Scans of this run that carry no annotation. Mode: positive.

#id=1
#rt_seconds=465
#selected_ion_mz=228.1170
Ion m/z  Abund
136.1179  4
139.1462  6
145.9641  10
200.9626  7
211.1649  6
228.1180  100
//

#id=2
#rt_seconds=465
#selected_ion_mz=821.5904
Ion m/z  Abund
159.1253  4
228.1236  6
242.9071  3
365.2710  3
403.2211  4
433.9406  7
459.9254  3
502.3620  4
531.3539  4
536.4114  3
539.3196  3
642.2236  4
643.4430  4
667.4125  4
669.5906  2
696.1344  4
716.7498  4
732.4871  3
740.7715  3
778.9450  4
810.5756  3
817.5417  7
818.6098  2
819.2407  4
819.4394  5
819.5012  4
819.5848  6
821.5966  100
//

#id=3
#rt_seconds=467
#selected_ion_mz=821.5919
Ion m/z  Abund
138.9029  5
147.1015  5
249.1808  5
255.2276  6
264.1537  4
265.1577  4
274.2093  5
354.2175  3
363.2482  4
393.2802  3
398.2380  3
419.2192  5
474.3457  4
487.3162  3
491.1800  3
492.2202  4
515.0679  4
550.3938  3
618.1047  3
628.9929  3
771.9208  4
817.5742  4
817.6902  4
818.1122  3
818.5255  4
818.5710  5
819.5627  7
821.5913  100
//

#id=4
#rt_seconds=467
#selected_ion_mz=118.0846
Ion m/z  Abund
117.9546  11
118.0848  100
118.1098  7
118.3147  4
//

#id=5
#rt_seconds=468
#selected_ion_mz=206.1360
Ion m/z  Abund
145.9674  12
188.1271  5
206.1344  100
//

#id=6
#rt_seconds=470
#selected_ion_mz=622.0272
Ion m/z  Abund
115.0690  12
117.0901  24
131.0897  12
147.0994  10
159.1353  10
176.1308  9
188.0829  10
191.9556  9
204.1500  11
207.1545  10
233.1838  13
245.9382  12
252.9982  11
291.9447  10
303.1871  12
341.3262  10
391.9800  9
393.9666  11
407.2996  15
411.9754  12
578.3765  14
605.4650  11
607.4852  10
619.4281  20
619.5076  18
619.9149  18
620.5198  11
622.0280  100
//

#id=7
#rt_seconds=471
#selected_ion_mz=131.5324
Ion m/z  Abund
85.9444  99
97.0076  22
98.9589  94
111.0170  100
//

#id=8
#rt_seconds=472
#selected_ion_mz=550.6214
Ion m/z  Abund
101.0703  5
111.1170  6
163.0944  5
193.0526  7
195.1468  7
220.1790  5
220.8633  5
226.1121  7
248.8573  7
250.1739  8
258.8712  5
281.1150  6
292.0757  5
305.1380  7
317.1649  7
334.0798  4
424.3142  5
431.9648  8
434.9507  6
521.2910  5
538.0078  6
539.5129  5
547.2762  5
547.3624  8
547.8793  6
548.3906  6
548.6154  5
550.6237  100
//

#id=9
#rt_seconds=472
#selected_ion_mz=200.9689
Ion m/z  Abund
156.9829  22
178.9554  49
182.9617  100
//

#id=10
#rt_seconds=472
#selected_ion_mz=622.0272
Ion m/z  Abund
118.0936  17
135.1017  19
139.1087  15
161.1151  13
171.1731  16
176.1362  13
185.1855  20
219.1673  14
233.1775  33
234.1814  13
262.1864  22
263.1618  14
271.2634  18
274.9341  14
291.2216  13
366.2176  16
415.9669  15
434.9822  14
557.3166  15
589.8914  15
603.4619  13
605.4015  16
619.3115  15
619.4165  37
619.4824  17
619.9124  16
620.4230  33
622.0228  100
//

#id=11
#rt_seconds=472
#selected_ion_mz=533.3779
Ion m/z  Abund
87.0787  9
213.1113  8
230.2228  9
240.1640  7
251.1133  2
257.1887  9
273.1543  5
293.1975  12
297.0772  10
323.7871  5
374.2127  9
380.9743  8
387.2235  8
407.2389  3
445.2707  6
447.2561  9
449.1216  6
517.3229  9
521.2399  6
521.3382  6
530.3408  10
530.4058  20
531.4077  2
533.3784  100
//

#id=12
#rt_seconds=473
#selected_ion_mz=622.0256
Ion m/z  Abund
138.9059  12
173.1095  10
175.1380  15
186.1952  9
199.1496  13
204.1528  21
204.9765  11
216.9297  9
221.0708  11
225.9691  15
291.2220  10
305.1634  12
309.1900  10
340.3349  11
391.9754  14
413.9717  16
427.2011  17
455.9880  11
481.3523  11
490.2827  14
522.3846  13
540.0174  11
545.9562  12
619.2775  9
619.4188  49
619.9297  49
620.4357  18
622.0343  100
//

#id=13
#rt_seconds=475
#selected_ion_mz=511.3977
Ion m/z  Abund
123.0750  26
133.0686  23
135.0870  27
175.1287  24
177.1036  16
180.1379  13
181.8484  15
191.1300  16
213.0999  17
228.1219  28
229.2177  16
261.2174  100
262.2203  75
285.2321  19
287.2600  13
313.2583  16
319.2549  54
320.2645  14
352.2372  19
367.2442  21
386.2564  12
387.2216  14
402.2515  17
425.2478  12
451.7027  12
495.4433  14
496.4438  13
509.3752  14
//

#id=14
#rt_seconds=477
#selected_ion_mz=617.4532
Ion m/z  Abund
131.1028  1
175.1283  2
182.1226  3
225.2560  2
247.1690  2
257.9788  3
259.1693  2
270.1922  2
291.7351  2
299.0330  3
314.1429  1
331.2223  2
356.0599  2
371.2334  3
397.3232  2
424.2782  2
425.1437  2
475.2965  2
555.9050  2
574.0275  2
582.6827  1
596.4930  1
614.1448  3
614.9793  2
615.4319  3
615.5906  2
617.4579  100
//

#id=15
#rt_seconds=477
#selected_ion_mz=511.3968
Ion m/z  Abund
127.1431  11
135.0757  17
136.0807  8
177.1102  10
178.1643  8
187.1326  11
206.1579  10
217.9583  12
233.1466  14
257.2045  17
261.2169  100
262.2111  9
263.2265  11
276.0574  8
289.8737  8
301.2424  10
313.2802  11
319.2626  31
325.1525  8
382.2993  9
418.7110  10
424.7266  9
435.3648  14
467.8554  9
483.3584  8
495.4449  9
509.2003  9
511.4025  10
//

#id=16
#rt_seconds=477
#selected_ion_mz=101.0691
Ion m/z  Abund
100.0758  18
101.0677  100
//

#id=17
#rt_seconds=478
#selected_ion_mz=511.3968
Ion m/z  Abund
101.0574  16
117.0882  18
127.1497  18
149.1000  15
163.1094  22
196.8619  14
200.8527  14
201.9717  20
219.1550  20
228.0973  19
233.1726  18
236.1703  14
241.9423  19
249.1801  22
261.2247  100
296.3416  13
301.2581  15
313.2676  13
319.2636  39
320.2551  16
411.3046  12
426.1173  13
441.7802  13
463.3014  23
472.2201  18
472.2966  15
495.4529  13
511.3958  26
//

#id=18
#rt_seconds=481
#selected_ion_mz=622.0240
Ion m/z  Abund
98.9681  22
175.1333  15
192.0240  17
217.1467  14
226.9725  17
235.1528  15
247.9881  20
269.9380  12
271.2012  22
290.9241  33
329.9624  21
342.7468  18
349.9676  16
379.9671  16
408.3176  15
464.6651  18
473.0038  13
486.6971  16
505.3228  20
540.0034  27
561.2186  23
599.9935  13
618.9163  22
619.3523  18
619.4164  100
619.9259  24
620.3963  20
622.0297  90
//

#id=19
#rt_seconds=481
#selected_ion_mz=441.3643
Ion m/z  Abund
82.9424  2
100.0469  9
109.0999  6
112.1177  7
123.1161  14
127.1119  10
133.0971  8
173.1533  6
190.1610  7
193.1947  7
201.1619  8
216.8711  7
226.1713  6
229.1981  8
235.1479  6
235.1924  2
254.8218  3
266.1347  9
286.1225  5
298.7958  5
316.2622  6
345.0147  8
356.3250  8
377.2834  4
413.3918  2
423.3499  4
424.3606  5
441.3589  100
//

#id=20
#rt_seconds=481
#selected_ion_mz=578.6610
Ion m/z  Abund
89.0582  6
125.0193  6
134.0844  2
147.1026  10
177.1117  10
206.0713  6
225.1094  9
267.0632  4
285.8324  11
289.1635  6
303.1538  8
327.3776  7
331.2732  2
343.2155  7
353.2693  9
367.1556  5
371.7241  7
409.0738  5
442.0397  4
516.9288  5
523.1408  8
535.2277  5
536.4349  7
536.6672  5
575.3880  23
575.8944  24
576.3905  18
578.6578  100
//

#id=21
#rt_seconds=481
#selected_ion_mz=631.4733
Ion m/z  Abund
175.0922  9
177.1103  9
179.1029  7
217.1808  7
225.0894  6
231.1291  6
250.1076  7
251.1357  6
297.0475  9
329.2021  8
331.1826  7
371.1188  5
399.2760  4
402.7892  7
458.9917  10
462.2820  9
470.7880  4
504.1525  5
544.0168  5
570.9937  8
587.4330  10
592.0124  7
595.2828  7
601.3122  8
629.4366  9
629.5017  14
629.5551  4
631.4744  100
//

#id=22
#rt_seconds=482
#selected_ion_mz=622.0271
Ion m/z  Abund
90.0609  8
97.0981  7
194.1856  7
249.9300  6
274.9404  8
287.9564  13
292.2121  11
313.2325  7
343.2172  13
361.2128  8
401.0197  7
418.9465  9
453.1048  7
455.9813  7
474.6990  8
477.9769  9
506.3044  9
540.0274  10
572.4812  8
575.8605  7
580.3319  10
590.3989  12
619.4274  46
619.9181  15
620.2755  8
620.3997  13
620.4348  7
622.0251  100
//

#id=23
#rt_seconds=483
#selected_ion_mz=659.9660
Ion m/z  Abund
89.0601  28
101.0665  23
117.0884  100
140.0609  22
175.1288  85
175.1539  31
207.0163  21
215.1078  22
215.1500  39
229.2130  20
241.1852  23
272.1704  22
273.1874  41
279.1929  31
309.2265  22
313.2386  20
331.2167  46
360.2375  23
389.2590  25
447.2870  52
463.4002  20
487.3128  25
505.3314  48
563.3821  24
590.9025  26
594.2880  20
621.4296  22
657.4411  20
//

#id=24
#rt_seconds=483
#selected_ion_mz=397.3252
Ion m/z  Abund
80.9443  7
90.9798  7
198.8631  6
338.3378  6
397.3206  100
//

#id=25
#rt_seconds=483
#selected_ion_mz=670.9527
Ion m/z  Abund
117.0852  11
175.1305  19
180.1810  10
196.0618  10
230.2176  8
243.2081  14
259.2424  12
263.1611  12
289.9208  9
313.1925  7
331.1835  13
337.2232  12
346.2739  8
356.8142  12
379.7973  7
411.2796  7
427.7784  9
455.3519  8
462.2805  9
561.6476  8
603.4090  13
605.8652  9
621.7698  7
636.0912  15
659.9758  7
668.6160  13
669.0934  39
670.9442  100
//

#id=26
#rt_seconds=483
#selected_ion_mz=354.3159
Ion m/z  Abund
77.0047  5
97.0964  5
99.0609  6
101.0380  8
101.0576  6
113.0756  4
118.0696  6
129.0698  5
145.1004  7
147.0794  11
183.1519  4
248.8587  7
251.2731  7
272.9044  7
287.0499  5
295.2815  6
305.8038  4
309.8931  4
313.2905  12
314.2932  11
331.2991  89
332.3052  19
332.3760  6
333.3002  10
336.3072  8
350.3169  7
352.3524  4
354.3160  100
//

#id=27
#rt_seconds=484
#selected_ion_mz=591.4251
Ion m/z  Abund
82.9450  6
95.0867  7
125.9736  5
147.0978  5
228.1145  5
239.2276  8
250.1661  5
267.8479  5
268.8768  6
289.2101  3
311.2927  5
315.2836  8
340.7586  3
342.9844  4
352.3383  6
377.2208  4
405.0530  4
407.0801  4
419.2971  7
508.7715  3
535.4259  4
543.9588  5
549.7778  5
588.0905  3
588.4619  11
589.3699  17
589.4199  11
591.4185  100
//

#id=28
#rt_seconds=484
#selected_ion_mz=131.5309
Ion m/z  Abund
90.5057  20
99.5102  100
99.5354  10
100.2120  12
100.5057  15
108.5176  31
121.9665  18
125.3311  4
//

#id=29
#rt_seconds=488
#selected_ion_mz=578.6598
Ion m/z  Abund
125.0812  5
157.1158  2
175.1235  7
191.1254  7
282.1104  7
311.1472  2
455.0743  4
519.6587  5
524.0042  2
542.5569  4
548.1428  3
556.3383  4
561.2958  6
562.4655  4
575.8999  11
576.5380  3
576.9100  5
578.6589  100
//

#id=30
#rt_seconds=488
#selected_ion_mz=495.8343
Ion m/z  Abund
190.0206  28
337.0981  24
348.2793  21
453.9176  30
467.8399  23
474.0905  21
480.2750  17
480.5125  22
495.8376  100
//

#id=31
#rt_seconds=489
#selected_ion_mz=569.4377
Ion m/z  Abund
85.0980  5
117.0777  6
127.1483  13
127.1694  8
131.0684  5
135.0777  6
137.1037  5
151.0749  10
163.1139  6
175.1109  5
177.1078  7
177.1238  5
193.1369  6
194.1262  5
228.1258  8
233.1763  19
242.0810  6
251.1687  5
259.1977  5
261.2187  100
262.2341  5
309.1982  6
319.2631  44
320.2584  14
384.0566  6
543.2197  5
561.5677  5
569.4374  30
//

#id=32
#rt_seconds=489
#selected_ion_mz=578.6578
Ion m/z  Abund
178.1301  8
179.9898  7
198.9963  7
224.1259  11
272.2697  7
293.8138  6
304.0040  8
325.1179  9
334.8342  6
345.1793  4
347.2920  6
364.1288  5
381.3307  11
402.3325  8
403.2432  4
430.2008  11
447.1290  8
453.3498  6
520.3931  8
547.7090  4
560.0588  11
563.0814  6
574.3175  5
575.3886  7
575.8883  14
576.3843  3
576.4435  5
578.6627  100
//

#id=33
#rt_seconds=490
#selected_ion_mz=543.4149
Ion m/z  Abund
80.9459  23
97.0634  27
99.0782  23
103.0713  28
113.1290  23
190.8997  24
209.0610  14
233.0497  6
272.2706  9
278.2053  14
358.1967  13
374.0986  11
410.2458  15
420.9227  10
447.3635  11
500.4182  13
540.3248  19
541.2737  17
541.3585  21
543.4182  100
//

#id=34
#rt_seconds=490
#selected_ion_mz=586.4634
Ion m/z  Abund
216.2036  19
219.1166  17
221.8145  10
253.1557  18
261.2201  100
262.2196  23
282.2885  24
301.2427  27
319.2591  42
320.2572  13
321.2908  19
332.3071  22
357.1919  13
382.1960  20
403.7408  14
433.2892  16
475.9005  10
496.8932  10
506.9451  15
545.0750  13
559.3992  21
567.2175  15
569.4318  39
570.4197  7
583.4964  13
586.4589  66
//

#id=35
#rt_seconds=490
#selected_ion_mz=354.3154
Ion m/z  Abund
77.0043  7
99.0604  4
112.0591  3
113.0738  3
115.0504  2
129.0718  3
131.0889  3
143.0910  3
148.0840  4
168.1310  5
169.1360  3
228.1184  3
254.2283  3
265.2377  3
295.2766  3
295.9391  4
313.2900  17
314.2863  3
314.7847  4
315.2732  4
331.2154  3
331.2997  52
332.3082  12
333.2690  4
333.3030  4
337.3768  3
349.3058  4
354.3161  100
//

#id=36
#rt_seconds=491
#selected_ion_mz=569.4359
Ion m/z  Abund
115.0803  29
117.0889  13
127.1339  17
127.1471  26
133.0578  15
138.9043  26
163.1123  39
175.1101  17
177.1214  19
213.8504  19
217.1533  19
221.1517  19
251.1638  14
251.1810  23
259.2036  13
260.2177  17
261.2198  100
262.2320  20
269.1648  16
319.2624  46
320.2602  25
353.2827  13
433.2714  17
436.3629  24
525.1752  24
549.1927  13
566.6571  38
567.3815  26
//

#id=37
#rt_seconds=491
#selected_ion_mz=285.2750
Ion m/z  Abund
105.8738  4
139.1092  10
159.1366  12
171.1291  7
209.1865  15
215.8977  8
217.1297  5
228.1246  10
229.0966  12
243.2295  10
256.2331  13
267.2647  9
285.2745  100
//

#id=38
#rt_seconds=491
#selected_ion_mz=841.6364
Ion m/z  Abund
173.1543  12
285.1605  13
288.0223  13
303.7952  9
369.1750  13
374.0917  8
375.2045  11
402.0065  16
408.3747  10
413.8278  9
455.0525  8
470.3725  9
494.3074  8
507.3163  13
511.9963  21
540.2447  10
612.0316  9
661.4555  15
709.1277  10
712.9202  18
801.0053  12
804.7105  10
831.7347  8
837.6993  12
838.5526  13
838.6711  20
839.5696  31
841.6461  100
//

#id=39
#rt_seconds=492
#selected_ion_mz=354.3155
Ion m/z  Abund
89.0408  2
93.0315  4
95.0108  2
99.0603  7
100.0630  3
111.0825  3
113.0773  6
117.0709  3
129.0679  2
131.0828  4
147.0831  12
149.0971  4
182.1246  2
237.0860  3
259.1548  2
261.2202  3
295.2820  5
296.2837  3
311.2555  2
313.2921  18
331.2996  63
332.2683  3
332.3070  14
333.2950  6
336.3050  5
349.3151  4
350.3228  3
354.3172  100
//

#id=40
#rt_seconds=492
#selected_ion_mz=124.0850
Ion m/z  Abund
123.0912  15
123.9648  5
124.0369  7
124.0849  100
124.1102  1
//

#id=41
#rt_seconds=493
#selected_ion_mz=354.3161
Ion m/z  Abund
77.0019  2
77.0204  3
85.0459  4
93.0324  3
95.0276  3
98.9786  2
99.0639  3
101.0427  4
101.0678  3
103.0539  2
113.0764  5
115.0539  3
117.0705  4
139.1451  3
149.0895  2
161.0984  3
221.1058  2
251.2842  3
258.2301  3
285.2382  2
295.2782  3
313.2901  22
314.2915  11
331.2311  2
331.3002  86
332.2993  15
333.2926  3
354.3175  100
//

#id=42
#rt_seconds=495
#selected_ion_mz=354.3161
Ion m/z  Abund
77.0040  3
95.0129  6
97.0445  4
99.0614  6
101.0413  3
113.0766  5
127.0899  4
129.0705  5
131.0859  3
140.1481  5
147.0842  6
148.0809  2
153.1633  3
154.0999  3
183.2139  2
215.1778  2
239.2274  3
249.2560  2
295.2691  2
313.2901  13
314.2937  4
314.3294  2
331.2588  2
331.3004  61
332.3026  16
333.3066  3
349.3185  7
354.3167  100
//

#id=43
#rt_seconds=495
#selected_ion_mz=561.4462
Ion m/z  Abund
89.0588  27
127.1651  19
175.1298  15
222.8777  9
247.0438  19
259.2408  18
270.9687  16
273.1609  11
307.1561  26
310.3104  15
323.7294  14
343.1965  14
371.8175  11
396.1553  14
437.3374  15
455.3298  20
558.3835  17
558.4498  15
559.1337  11
559.3177  8
559.4954  26
559.8542  21
561.4449  100
//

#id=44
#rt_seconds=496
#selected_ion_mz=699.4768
Ion m/z  Abund
85.0963  20
117.0879  15
157.1284  11
244.1631  12
251.1817  20
305.1633  16
309.2300  10
349.1812  9
355.1788  12
385.0212  11
426.9725  10
457.2050  12
459.2976  9
465.3272  12
503.3006  13
505.3520  24
559.0045  11
561.4455  21
579.7029  9
612.9325  14
619.4125  19
656.8671  10
658.9846  9
661.4584  15
681.2204  9
697.0003  16
697.4815  21
699.4806  100
//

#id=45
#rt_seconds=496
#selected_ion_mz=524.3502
Ion m/z  Abund
99.1153  12
140.0561  8
190.8997  9
214.2087  5
252.0727  7
254.2240  9
257.1923  8
271.3319  8
322.2185  6
334.9690  6
353.2903  5
359.2143  4
363.0018  5
384.1790  8
388.0381  11
459.8007  8
506.5161  4
507.4081  10
508.4217  9
521.5956  4
522.5926  36
524.3558  100
//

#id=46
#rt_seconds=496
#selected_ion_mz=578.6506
Ion m/z  Abund
183.1192  98
190.9041  58
212.2338  41
303.1800  64
312.3246  46
315.1787  36
326.4006  39
337.1864  47
343.3347  58
351.7995  73
373.1523  42
379.2388  27
387.3091  54
411.2813  54
426.4226  32
483.7502  47
533.3014  38
576.3833  100
576.5410  50
576.8878  61
//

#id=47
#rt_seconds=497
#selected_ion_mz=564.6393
Ion m/z  Abund
87.0784  9
127.1493  10
190.9039  5
195.8497  5
203.0879  7
236.0961  8
253.1556  7
257.1908  9
293.1378  8
299.3123  5
325.1542  6
327.3372  6
328.2321  6
357.7723  7
374.9142  4
395.1737  4
398.7398  4
400.7459  7
447.2519  5
449.3406  6
507.2862  5
517.3027  4
547.4868  8
561.4403  8
561.4694  7
562.3548  12
562.4478  19
564.6401  100
//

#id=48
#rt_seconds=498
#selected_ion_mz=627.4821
Ion m/z  Abund
77.0587  20
99.0675  22
117.0875  26
131.0671  21
161.1202  31
163.1414  17
175.1259  25
184.8813  18
193.1154  23
233.1760  31
261.2166  100
262.2018  16
262.2267  20
266.9954  39
319.2581  100
320.2669  47
327.2677  24
360.0290  20
361.3023  19
372.1165  27
377.3017  32
435.3568  26
445.1315  27
493.3893  17
556.8100  19
618.4752  22
625.0554  17
627.4778  31
//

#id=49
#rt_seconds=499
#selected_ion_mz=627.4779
Ion m/z  Abund
80.9481  8
87.0408  8
152.0722  9
163.1051  9
175.1254  8
176.1359  9
193.1189  17
228.1290  8
233.1661  11
236.1709  9
261.2178  100
262.2280  10
270.9804  8
288.1886  9
297.1981  12
299.0560  16
301.2543  12
301.7903  9
305.1453  8
319.2617  51
320.2629  29
321.2621  8
360.2955  10
371.1013  11
377.2960  19
445.1253  9
449.1005  10
627.4860  35
//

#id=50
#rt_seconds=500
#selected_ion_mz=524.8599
Ion m/z  Abund
76.0809  13
97.1004  17
115.1110  13
190.9031  6
214.1569  15
228.1218  9
242.8591  15
261.1287  12
275.2583  11
297.1934  11
311.2168  14
337.1155  12
370.7435  11
436.8975  10
479.3160  8
484.8911  12
508.4381  13
510.4049  18
511.3865  12
516.0613  10
522.3676  12
522.5919  50
523.0065  18
523.1425  14
524.8600  100
//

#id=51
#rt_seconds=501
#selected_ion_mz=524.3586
Ion m/z  Abund
117.0894  8
131.1077  11
174.0669  10
184.8868  7
190.9015  6
255.1520  8
289.2116  12
301.8558  6
331.2296  6
446.9305  6
462.7685  6
474.3456  6
479.1354  8
498.8461  7
513.3673  6
518.3367  9
522.5972  44
524.3529  100
//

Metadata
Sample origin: Homo sapiens
Mass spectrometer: maXis
Preparation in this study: Skin swab extracts analysed by LC-MS/MS on a maXis qTOF instrument.
This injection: material: skin swab extract
Study: skin swabs
Repository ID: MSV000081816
